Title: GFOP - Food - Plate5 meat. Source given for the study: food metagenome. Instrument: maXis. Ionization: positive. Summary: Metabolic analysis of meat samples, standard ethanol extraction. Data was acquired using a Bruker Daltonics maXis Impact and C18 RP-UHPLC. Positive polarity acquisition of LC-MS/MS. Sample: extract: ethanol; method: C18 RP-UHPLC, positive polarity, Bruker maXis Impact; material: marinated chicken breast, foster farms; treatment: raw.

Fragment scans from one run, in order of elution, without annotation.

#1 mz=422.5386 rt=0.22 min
263.1106; 24
271.0793; 7
275.1137; 10
285.0914; 48
286.1029; 5
287.0562; 5
301.0634; 5
305.1200; 100
306.1292; 11
389.1413; 7

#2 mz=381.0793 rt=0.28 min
114.0661; 11
135.0021; 15
136.0475; 11
137.0470; 14
159.0290; 6
176.0404; 7
203.0526; 100
241.1296; 14
271.0746; 7
381.0812; 12

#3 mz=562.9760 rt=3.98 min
86.0995; 5
129.1002; 6
153.0157; 7
221.1268; 5
271.0640; 10
273.0703; 13
287.0546; 100
288.0623; 16

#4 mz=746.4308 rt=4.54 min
113.0602; 15
277.1805; 6
345.2509; 11
346.2456; 4
743.4399; 5
746.4292; 100

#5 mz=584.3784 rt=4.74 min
113.0589; 49
121.1000; 5
141.0537; 5
159.1171; 5
277.1790; 13
345.2414; 18
346.2456; 5
347.2549; 5
406.3305; 4
584.3795; 100

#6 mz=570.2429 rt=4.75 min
237.0263; 14
261.0293; 21
279.0388; 100
321.0476; 19
393.0696; 21
405.0711; 12
467.1082; 12
483.1004; 17
489.2458; 15
570.2437; 15

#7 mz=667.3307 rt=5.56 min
127.0385; 9
145.0490; 19
163.0603; 16
294.1092; 30
365.1037; 10
395.1477; 29
396.1493; 9
622.0270; 100
623.0352; 19
667.3306; 9

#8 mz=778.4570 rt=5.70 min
85.0300; 48
129.0548; 81
147.0668; 77
161.1293; 40
163.1455; 73
239.0920; 40
271.2392; 100
272.2464; 38
275.1135; 47
775.2073; 62

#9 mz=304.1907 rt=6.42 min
135.0434; 100
136.0463; 8
137.0582; 32
155.0872; 4
182.1548; 7
187.0751; 4
213.0885; 3
284.2887; 4
285.2963; 4
302.3072; 25

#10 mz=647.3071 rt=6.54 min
334.1416; 100
335.1448; 22
336.1526; 5
337.1049; 33
338.1075; 6
352.1521; 7
353.1573; 1

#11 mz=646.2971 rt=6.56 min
333.2009; 1
334.1416; 100
335.1454; 21
335.2200; 2
336.1554; 9
337.1050; 14
337.1566; 1
338.1123; 2
352.1504; 4
353.1568; 1

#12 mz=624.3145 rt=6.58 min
112.0755; 8
169.0643; 4
199.0750; 5
227.0697; 40
228.0728; 6
312.1590; 75
313.1623; 17
477.9889; 4
540.0049; 10
622.0284; 100
